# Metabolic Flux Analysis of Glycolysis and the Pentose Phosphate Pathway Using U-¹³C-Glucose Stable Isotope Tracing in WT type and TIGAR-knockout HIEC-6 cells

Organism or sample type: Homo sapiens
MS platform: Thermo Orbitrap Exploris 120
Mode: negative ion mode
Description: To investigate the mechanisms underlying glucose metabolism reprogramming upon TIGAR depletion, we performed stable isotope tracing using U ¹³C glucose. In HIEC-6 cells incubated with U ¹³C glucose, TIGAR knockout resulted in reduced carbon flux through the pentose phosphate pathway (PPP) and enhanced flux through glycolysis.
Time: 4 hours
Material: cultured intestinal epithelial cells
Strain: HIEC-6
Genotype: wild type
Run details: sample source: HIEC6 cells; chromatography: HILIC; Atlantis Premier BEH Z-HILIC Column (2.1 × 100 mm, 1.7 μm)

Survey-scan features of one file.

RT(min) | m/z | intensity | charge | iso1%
2.82 | 193.0621 | 8.6e5 | - | -
2.82 | 189.0556 | 7.4e5 | 1 | 5
2.82 | 186.0456 | 5.6e5 | 1 | 7
2.82 | 208.9731 | 3.6e5 | - | -
2.82 | 174.9570 | 2.8e5 | - | -
2.82 | 192.0657 | 2.3e5 | - | -
2.82 | 146.9830 | 1.9e5 | - | -
2.82 | 119.9470 | 1.7e5 | - | -
2.82 | 141.0169 | 1.3e6 | - | -
2.82 | 90.0278 | 6.4e5 | - | -
2.82 | 171.0275 | 3.3e5 | - | -
2.82 | 100.9336 | 2.7e5 | - | -
2.82 | 246.9781 | 1.8e5 | - | -
2.83 | 205.9631 | 4.7e5 | 1 | 7
2.83 | 91.0311 | 3.5e5 | - | -
2.83 | 168.9894 | 2.4e5 | - | -
2.83 | 174.0375 | 2.7e5 | - | -
2.83 | 181.9186 | 1.6e5 | - | -
2.84 | 141.0170 | 1.4e6 | - | -
2.84 | 130.0874 | 5.9e5 | - | -
2.84 | 207.9753 | 2.6e5 | - | -
2.84 | 174.0020 | 1.9e5 | - | -
2.84 | 173.9626 | 1.5e5 | - | -
2.84 | 160.9359 | 4.2e5 | - | -
2.84 | 204.9652 | 3.4e5 | - | -
2.84 | 171.9469 | 2.8e5 | - | -
2.84 | 207.0582 | 2.5e5 | - | -
2.85 | 117.9287 | 4.3e5 | - | -
2.85 | 90.0279 | 4.2e5 | - | -
2.86 | 170.8332 | 7.6e5 | - | -
2.86 | 165.8373 | 2.2e5 | - | -
2.87 | 130.0874 | 5.6e5 | - | -
2.88 | 204.9652 | 2.2e5 | 1 | 8
2.88 | 117.9287 | 5.5e5 | - | -
2.89 | 141.0169 | 1.7e6 | - | -
2.89 | 103.0401 | 1.6e5 | - | -
2.89 | 179.0561 | 2.9e5 | 1 | 9
2.89 | 73.0295 | 2.2e5 | - | -
2.90 | 278.9814 | 1.9e5 | - | -
2.91 | 221.0529 | 1.7e5 | - | -
2.91 | 215.0328 | 4.4e5 | 1 | 9
2.91 | 190.9860 | 2.1e5 | - | -
2.91 | 135.8948 | 1.9e5 | - | -
2.92 | 201.0255 | 4.0e5 | - | -
2.92 | 114.9493 | 2.7e5 | - | -
2.95 | 190.9859 | 2.1e5 | - | -
2.96 | 114.9493 | 2.6e5 | - | -
2.96 | 85.0043 | 2.2e5 | - | -
2.96 | 163.8403 | 1.9e5 | - | -
2.96 | 116.9725 | 4.9e5 | 1 | 4
2.96 | 143.9914 | 1.9e5 | - | -
2.97 | 168.8362 | 4.1e5 | - | -
2.97 | 114.9493 | 2.6e5 | - | -
2.98 | 191.9838 | 5.4e5 | - | -
2.98 | 190.9860 | 2.3e5 | - | -
2.98 | 143.9914 | 1.5e5 | - | -
2.99 | 481.9832 | 2.0e5 | - | -
3.00 | 201.0255 | 4.7e5 | - | -
3.00 | 118.9269 | 1.6e5 | - | -
3.00 | 267.0657 | 1.5e5 | - | -
3.00 | 170.8332 | 6.6e5 | - | -
3.00 | 130.0874 | 4.7e5 | - | -
3.00 | 114.9493 | 3.1e5 | - | -
3.01 | 168.8362 | 4.5e5 | - | -
3.01 | 85.0043 | 4.1e5 | - | -
3.01 | 128.0353 | 1.9e5 | - | -
3.02 | 160.9355 | 1.1e6 | - | -
3.02 | 117.9287 | 6.4e5 | - | -
3.02 | 293.0316 | 9.0e5 | - | -
3.02 | 234.0081 | 1.5e5 | - | -
3.03 | 198.0748 | 7.6e5 | - | -
3.03 | 349.0914 | 1.6e5 | - | -
3.03 | 298.1296 | 1.5e5 | 1 | 24
3.03 | 244.9426 | 1.0e6 | 1 | 6
3.03 | 350.0893 | 7.0e5 | 1 | 13
3.03 | 159.9392 | 5.8e5 | - | -
3.03 | 268.9871 | 4.0e5 | 1 | 9
3.03 | 326.0450 | 3.8e5 | - | -
3.03 | 209.1547 | 3.6e5 | 1 | 16
3.03 | 251.0209 | 3.3e5 | 1 | 11
3.03 | 139.9845 | 2.3e5 | - | -
3.03 | 251.0707 | 1.6e5 | - | -
3.03 | 289.0704 | 1.6e5 | - | -
3.04 | 208.9659 | 3.2e5 | - | -
3.04 | 100.9336 | 2.9e5 | - | -
3.04 | 255.1326 | 2.7e5 | 1 | 13
3.04 | 233.0104 | 2.6e5 | - | -
3.04 | 292.0337 | 3.0e5 | 1 | 15
3.04 | 142.9249 | 2.8e5 | - | -
3.04 | 165.8373 | 2.4e5 | - | -
3.04 | 174.0303 | 1.7e5 | - | -
3.05 | 118.9269 | 1.8e5 | - | -
3.05 | 232.0125 | 3.3e5 | 1 | 10
3.05 | 198.0748 | 6.7e5 | - | -
3.06 | 117.9287 | 6.0e5 | - | -
3.06 | 135.8948 | 2.7e5 | - | -
3.06 | 165.8373 | 2.6e5 | - | -
3.07 | 142.9249 | 2.5e5 | - | -
3.08 | 170.9969 | 5.8e5 | - | -
3.08 | 168.8362 | 2.3e5 | - | -
3.08 | 136.8917 | 7.0e5 | - | -
3.08 | 128.0353 | 2.0e5 | - | -
3.09 | 117.9287 | 5.7e5 | - | -
3.09 | 191.9838 | 4.8e5 | - | -
3.10 | 116.9725 | 4.1e5 | - | -
3.11 | 135.8948 | 3.6e5 | - | -
3.11 | 118.9695 | 1.6e5 | - | -
3.12 | 136.8917 | 1.1e6 | - | -
3.12 | 130.0874 | 3.7e5 | - | -
3.12 | 135.8948 | 3.6e5 | - | -
3.12 | 132.9002 | 1.7e5 | - | -
3.13 | 165.8373 | 3.3e5 | - | -
3.13 | 163.8403 | 3.2e5 | - | -
3.13 | 187.8847 | 2.2e5 | - | -
3.13 | 119.9470 | 1.9e5 | - | -
3.13 | 189.8818 | 1.5e5 | - | -
3.14 | 92.0345 | 9.0e5 | - | -
3.14 | 118.9695 | 1.9e5 | - | -
3.14 | 94.9251 | 1.8e5 | - | -
3.14 | 189.0405 | 1.8e5 | - | -
3.14 | 172.9579 | 1.2e6 | - | -
3.14 | 216.8538 | 7.2e5 | - | -
3.14 | 114.9341 | 6.0e5 | - | -
3.14 | 232.9247 | 5.9e5 | - | -
3.14 | 272.8832 | 5.8e5 | - | -
3.14 | 161.9136 | 4.6e5 | - | -
3.14 | 118.9269 | 3.6e5 | - | -
3.14 | 92.9280 | 2.8e5 | - | -
3.14 | 155.9470 | 2.0e5 | - | -
3.14 | 222.0554 | 1.8e5 | - | -
3.14 | 217.8539 | 1.8e5 | - | -
3.14 | 156.9446 | 1.7e5 | - | -
3.14 | 305.0231 | 1.6e5 | - | -
3.14 | 197.9939 | 1.5e5 | - | -
3.14 | 398.9819 | 1.5e5 | - | -
3.14 | 196.9943 | 1.5e6 | - | -
3.14 | 117.9287 | 1.2e6 | 1 | 8
3.14 | 314.9302 | 7.8e5 | - | -
3.14 | 178.9837 | 7.7e5 | - | -
3.14 | 221.0307 | 5.5e5 | - | -
3.14 | 85.0043 | 3.7e5 | - | -
3.14 | 298.1297 | 2.4e5 | 1 | 13
3.14 | 83.0251 | 2.2e5 | - | -
3.14 | 481.9832 | 1.9e5 | - | -
3.14 | 265.1479 | 1.9e5 | 1 | 13
3.14 | 210.9313 | 1.9e5 | - | -
3.14 | 299.0078 | 1.8e5 | - | -
3.14 | 211.0386 | 1.8e5 | - | -
3.14 | 411.9355 | 1.5e5 | - | -
3.15 | 114.0561 | 6.9e5 | - | -
3.15 | 199.0724 | 3.6e5 | - | -
3.15 | 399.9796 | 1.6e5 | - | -
3.16 | 170.8332 | 4.6e5 | - | -
3.17 | 160.9355 | 1.0e6 | - | -
3.17 | 238.9688 | 2.4e5 | - | -
3.18 | 170.8332 | 6.4e5 | 1 | 6
3.18 | 159.9392 | 5.2e5 | - | -
3.18 | 199.0724 | 4.1e5 | 1 | 11
3.18 | 130.0874 | 4.1e5 | - | -
3.18 | 142.9249 | 2.7e5 | - | -
3.18 | 190.9860 | 2.7e5 | - | -
3.18 | 317.9768 | 2.4e5 | - | -
3.18 | 223.0201 | 1.5e5 | - | -
3.19 | 201.0255 | 5.7e5 | - | -
3.19 | 168.8362 | 4.0e5 | - | -
3.19 | 114.9493 | 3.4e5 | - | -
3.19 | 117.9287 | 6.2e5 | - | -
3.21 | 291.0159 | 4.9e5 | 1 | 10
3.21 | 266.9714 | 2.9e5 | - | -
3.21 | 196.0591 | 2.4e5 | - | -
3.21 | 346.0580 | 2.3e5 | 1 | 11
3.21 | 290.0181 | 1.8e5 | 1 | 14
3.21 | 249.0053 | 1.7e5 | - | -
3.22 | 242.9269 | 9.5e5 | 1 | 6
3.22 | 130.0874 | 4.2e5 | - | -
3.22 | 322.0136 | 2.0e5 | - | -
3.22 | 206.9503 | 1.7e5 | - | -
3.23 | 236.9713 | 1.5e6 | - | -
3.24 | 191.9838 | 7.1e5 | - | -
3.24 | 168.8363 | 3.9e5 | - | -
3.24 | 236.9768 | 3.8e5 | - | -
3.24 | 217.0030 | 1.1e6 | - | -
3.24 | 170.8333 | 6.3e5 | - | -
3.24 | 304.9790 | 2.2e5 | - | -
3.25 | 307.1122 | 4.2e5 | 1 | 15
3.25 | 229.1346 | 2.5e5 | 1 | 13
3.25 | 236.9528 | 2.4e5 | - | -
3.26 | 195.9058 | 6.0e5 | - | -
3.26 | 187.0919 | 5.4e5 | - | -
3.26 | 189.0405 | 3.3e5 | - | -
3.26 | 119.0502 | 3.1e5 | - | -
3.27 | 357.0263 | 5.4e5 | 1 | 13
3.27 | 206.0492 | 4.5e5 | 1 | 8
3.27 | 114.9341 | 3.4e5 | - | -
3.27 | 181.0289 | 2.2e5 | - | -
3.27 | 117.9287 | 7.7e5 | - | -
3.27 | 379.0082 | 3.9e5 | 1 | 13
3.27 | 238.9128 | 3.2e5 | - | -
3.27 | 313.9336 | 1.9e5 | - | -
3.27 | 152.0023 | 1.7e5 | - | -
3.27 | 240.0223 | 1.6e5 | - | -
3.28 | 308.9376 | 1.5e6 | 1 | 11
3.28 | 163.0401 | 9.5e5 | 1 | 11
3.28 | 202.0485 | 7.9e5 | 1 | 12
3.28 | 262.0697 | 7.9e5 | 1 | 15
3.28 | 265.0442 | 7.0e5 | 1 | 11
3.28 | 238.0252 | 6.2e5 | - | -
3.28 | 296.0075 | 5.1e5 | 1 | 13
3.28 | 114.9493 | 3.8e5 | - | -
3.28 | 417.0602 | 3.4e5 | - | -
3.28 | 378.0104 | 3.3e5 | - | -
3.28 | 356.0285 | 2.9e5 | 1 | 11
3.28 | 315.9305 | 2.5e5 | - | -
3.28 | 478.0792 | 2.2e5 | 1 | 29
3.28 | 218.0225 | 2.2e5 | - | -
3.28 | 121.0295 | 2.1e5 | - | -
3.28 | 176.8953 | 2.0e5 | - | -
3.28 | 297.0053 | 1.7e5 | - | -
3.28 | 383.1224 | 1.2e6 | 1 | 22
3.28 | 454.0346 | 5.8e5 | 1 | 17
3.28 | 405.1043 | 4.9e5 | 1 | 24
3.28 | 284.0517 | 3.9e5 | 1 | 12
3.28 | 399.0963 | 3.3e5 | 1 | 18
3.28 | 119.0503 | 3.3e5 | 1 | 13
3.28 | 500.0609 | 1.7e5 | 1 | 22
3.28 | 599.1318 | 1.6e5 | 1 | 40
3.28 | 419.0554 | 1.6e5 | 1 | 30
3.29 | 217.9914 | 1.0e6 | 1 | 8
3.29 | 249.9813 | 3.9e5 | - | -
3.29 | 192.0336 | 3.6e5 | - | -
3.29 | 93.0346 | 2.6e5 | - | -
3.29 | 128.0353 | 2.3e5 | - | -
3.29 | 421.0783 | 2.2e5 | 1 | 22
3.29 | 102.0196 | 2.2e5 | - | -
3.29 | 100.9336 | 3.9e5 | - | -
3.29 | 121.0295 | 2.8e5 | - | -
3.29 | 115.9207 | 2.3e5 | - | -
3.30 | 141.0169 | 1.4e6 | - | -
3.30 | 117.9287 | 6.7e5 | - | -
3.30 | 146.0459 | 3.4e5 | - | -
3.30 | 192.9114 | 2.5e5 | - | -
3.30 | 177.9682 | 1.6e5 | - | -
3.30 | 316.8900 | 1.5e5 | - | -
3.32 | 130.0874 | 3.6e5 | - | -
3.32 | 118.9269 | 1.9e5 | - | -
3.32 | 313.0135 | 1.7e5 | 1 | 13
3.33 | 191.9838 | 6.2e5 | - | -
3.33 | 399.9796 | 1.7e5 | - | -
3.33 | 280.9970 | 1.6e5 | - | -
3.33 | 377.1567 | 4.0e5 | 1 | 7
3.33 | 78.9189 | 1.5e5 | - | -
3.33 | 85.0043 | 5.6e5 | - | -
3.33 | 383.1769 | 4.6e5 | - | -
3.33 | 218.9583 | 2.7e5 | - | -
3.34 | 181.0718 | 1.3e6 | 1 | 7
3.34 | 287.0172 | 4.2e5 | 1 | 16
3.34 | 481.9834 | 2.1e5 | - | -
3.34 | 186.0885 | 1.9e5 | - | -
3.34 | 304.0306 | 1.5e5 | - | -
3.35 | 117.9287 | 6.2e5 | - | -
3.35 | 114.9493 | 3.2e5 | - | -
3.36 | 187.8847 | 2.1e5 | - | -
3.36 | 211.9292 | 4.7e5 | - | -
3.36 | 94.9250 | 3.7e5 | - | -
3.36 | 192.8563 | 2.5e5 | - | -
3.36 | 189.8818 | 2.5e5 | - | -
3.36 | 174.8272 | 1.9e5 | - | -
3.37 | 153.8686 | 1.4e6 | - | -
3.37 | 155.8656 | 8.0e5 | - | -
3.37 | 138.8901 | 7.0e5 | - | -
3.37 | 217.8539 | 6.6e5 | - | -
3.37 | 174.8291 | 5.8e5 | - | -
3.37 | 134.8981 | 5.4e5 | - | -
3.37 | 268.8010 | 5.0e5 | - | -
3.37 | 150.8869 | 2.0e5 | - | -
3.37 | 134.8981 | 2.0e5 | - | -
3.37 | 118.8997 | 1.6e5 | - | -
3.37 | 198.9543 | 1.7e6 | - | -
3.37 | 217.0485 | 1.6e6 | 1 | 8
3.37 | 199.8050 | 1.4e6 | - | -
3.37 | 96.9696 | 1.3e6 | - | -
3.37 | 130.8892 | 1.3e6 | - | -
3.37 | 276.9315 | 1.3e6 | - | -
3.37 | 180.8596 | 1.1e6 | - | -
3.37 | 134.8973 | 9.8e5 | - | -
3.37 | 302.0518 | 7.5e5 | - | -
3.37 | 285.0455 | 7.2e5 | - | -
3.37 | 225.0656 | 7.1e5 | - | -
3.37 | 271.0928 | 6.7e5 | - | -
3.37 | 132.8863 | 6.5e5 | - | -
3.37 | 291.0656 | 6.5e5 | - | -
3.37 | 177.8599 | 6.2e5 | - | -
3.37 | 238.9128 | 5.5e5 | - | -
3.37 | 144.8697 | 5.1e5 | - | -
3.37 | 146.8668 | 4.8e5 | - | -
3.37 | 289.0499 | 4.1e5 | - | -
3.37 | 176.8594 | 3.7e5 | - | -
3.37 | 237.9165 | 3.6e5 | - | -
3.37 | 96.9221 | 3.2e5 | - | -
3.37 | 132.0303 | 2.8e5 | - | -
3.37 | 179.8601 | 2.7e5 | - | -
3.37 | 192.0337 | 2.6e5 | - | -
3.37 | 207.0682 | 2.2e5 | - | -
3.37 | 166.9838 | 1.9e5 | - | -
3.37 | 213.0882 | 1.8e5 | - | -
3.37 | 283.0297 | 1.6e5 | - | -
3.37 | 110.8990 | 1.6e5 | - | -
3.38 | 203.0866 | 1.9e6 | - | -
3.38 | 201.0710 | 9.4e5 | 1 | 25
3.38 | 195.0437 | 8.2e5 | - | -
3.38 | 97.9313 | 3.0e5 | - | -
3.38 | 128.0353 | 2.6e5 | - | -
3.38 | 129.8930 | 1.7e5 | - | -
3.38 | 100.9259 | 4.4e5 | - | -
3.38 | 694.0011 | 2.1e5 | - | -
3.38 | 72.9431 | 2.0e5 | - | -
3.39 | 70.9461 | 3.0e5 | - | -
3.39 | 693.3353 | 1.7e5 | 1 | 30
3.39 | 694.6667 | 2.5e5 | - | -
3.40 | 132.9002 | 8.7e5 | - | -
3.40 | 837.0082 | 1.8e5 | - | -
3.40 | 137.8918 | 6.3e5 | - | -
3.41 | 873.3408 | 1.5e5 | - | -
3.42 | 220.0496 | 6.0e5 | - | -
3.42 | 838.6711 | 2.1e5 | - | -
3.43 | 92.9280 | 1.0e6 | - | -
3.43 | 838.0054 | 4.7e5 | - | -
3.43 | 140.9759 | 4.2e5 | - | -
3.43 | 195.9761 | 3.2e5 | - | -
3.43 | 222.0466 | 2.1e5 | - | -
3.43 | 217.0299 | 1.7e6 | - | -
3.43 | 158.8467 | 2.8e5 | - | -
3.43 | 120.0316 | 2.5e5 | - | -
3.44 | 199.8050 | 1.6e6 | 1 | 4
3.44 | 695.3324 | 3.4e5 | - | -
3.44 | 134.8907 | 2.2e5 | - | -
3.44 | 101.9242 | 2.1e5 | - | -
3.44 | 89.9697 | 1.8e5 | - | -
3.44 | 161.8424 | 1.7e5 | - | -
3.44 | 193.8156 | 1.6e5 | - | -
3.45 | 100.9259 | 7.8e5 | - | -
3.45 | 84.9511 | 2.4e5 | - | -
3.45 | 835.3435 | 1.8e5 | - | -
3.45 | 97.9313 | 4.0e5 | - | -
3.45 | 836.6743 | 2.0e5 | - | -
3.46 | 137.8918 | 1.4e6 | - | -
3.46 | 498.3246 | 1.8e5 | - | -
3.46 | 92.9280 | 1.6e6 | - | -
3.46 | 258.1095 | 6.7e5 | 1 | 12
3.46 | 142.0509 | 1.7e5 | - | -
3.46 | 132.0303 | 1.5e5 | - | -
3.47 | 837.3403 | 2.4e5 | - | -
3.47 | 874.0062 | 1.8e5 | - | -
3.47 | 218.1034 | 1.5e5 | - | -
3.47 | 142.9729 | 4.1e5 | - | -
3.47 | 82.9541 | 6.0e5 | - | -
3.47 | 180.8595 | 5.1e5 | - | -
3.47 | 128.0322 | 4.4e5 | - | -
3.47 | 320.0623 | 2.5e5 | - | -
3.47 | 105.0193 | 1.8e5 | - | -
3.47 | 132.0487 | 1.6e5 | - | -
3.48 | 102.0197 | 3.8e5 | - | -
3.48 | 185.0762 | 2.2e5 | - | -
3.48 | 197.9732 | 1.9e5 | - | -
3.48 | 944.0123 | 1.9e5 | - | -
3.48 | 355.9843 | 1.6e5 | - | -
3.48 | 94.9250 | 1.4e6 | - | -
3.48 | 840.0030 | 2.1e5 | - | -
3.48 | 183.0663 | 1.9e5 | - | -
3.48 | 148.8638 | 1.6e5 | - | -
3.48 | 328.4842 | 1.5e5 | - | -
3.49 | 132.8679 | 1.1e6 | - | -
3.49 | 165.8326 | 2.9e5 | - | -
3.49 | 498.9905 | 1.7e5 | - | -
3.49 | 176.8592 | 1.6e5 | - | -
3.49 | 130.0420 | 8.5e5 | - | -
3.49 | 98.0247 | 3.5e5 | - | -
3.49 | 136.8632 | 3.2e5 | - | -
3.49 | 163.8356 | 2.9e5 | - | -
3.50 | 192.0336 | 6.8e5 | - | -
3.50 | 240.0513 | 4.3e5 | - | -
3.50 | 87.9726 | 2.9e5 | - | -
3.50 | 84.0455 | 2.9e5 | - | -
3.50 | 84.9512 | 2.0e5 | - | -
3.50 | 228.8037 | 1.8e5 | - | -
3.50 | 234.7987 | 1.5e5 | - | -
3.50 | 74.0247 | 4.4e5 | - | -
3.50 | 73.0295 | 2.8e5 | - | -
3.50 | 310.9979 | 1.6e5 | - | -
3.51 | 302.0518 | 6.8e5 | - | -
3.51 | 324.0303 | 2.1e5 | - | -
3.51 | 318.9798 | 2.0e5 | - | -
3.51 | 226.0834 | 1.8e5 | - | -
3.51 | 839.3370 | 1.8e5 | - | -
3.51 | 116.9288 | 1.8e6 | - | -
3.51 | 108.9019 | 9.7e5 | - | -
3.51 | 227.9605 | 5.9e5 | - | -
3.51 | 379.1455 | 3.8e5 | - | -
3.51 | 172.8310 | 1.9e5 | - | -
3.51 | 318.0102 | 1.7e5 | - | -
